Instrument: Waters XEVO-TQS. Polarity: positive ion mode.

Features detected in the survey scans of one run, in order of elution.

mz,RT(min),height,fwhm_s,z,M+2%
234.859,2.26,2.6e6,14,-,-
223.333,2.26,2.5e6,12,-,-
117.607,2.26,2.1e6,18,-,-
110.819,2.29,9.8e6,47,-,-
217.313,2.29,7.3e6,8,-,-
217.185,2.29,6.8e6,12,-,-
217.057,2.29,6.3e6,10,-,-
217.249,2.29,5.6e6,10,-,-
216.993,2.29,5.2e6,14,-,-
217.121,2.29,5.0e6,18,-,-
217.377,2.29,5.0e6,14,-,-
216.673,2.29,4.6e6,24,-,-
216.801,2.29,4.5e6,20,-,-
238.893,2.29,4.1e6,18,-,-
117.864,2.29,2.9e6,18,-,-
182.158,2.29,2.8e6,12,-,-
233.578,2.29,2.8e6,39,-,-
239.277,2.29,2.5e6,12,-,-
176.779,2.29,2.3e6,49,-,-
453.324,2.33,9.0e7,10,-,-
453.388,2.33,8.7e7,6,-,-
453.132,2.33,8.4e7,6,-,-
453.452,2.33,8.0e7,10,-,-
453.196,2.33,7.8e7,10,-,-
453.260,2.33,7.8e7,12,-,-
453.516,2.33,7.8e7,10,-,-
453.068,2.33,7.1e7,6,-,-
216.929,2.33,6.4e6,14,-,-
216.865,2.33,5.4e6,16,-,-
227.367,2.33,5.3e6,37,-,-
216.737,2.33,5.0e6,12,-,-
216.609,2.33,3.8e6,10,-,-
128.494,2.33,2.9e6,31,-,-
222.500,2.33,2.6e6,59,-,-
251.635,2.33,2.6e6,35,-,-
181.838,2.33,2.5e6,18,-,-
233.514,2.33,2.4e6,29,-,-
138.933,2.33,2.3e6,43,-,-
110.627,2.36,6.4e6,8,-,-
112.164,2.36,5.3e6,18,-,-
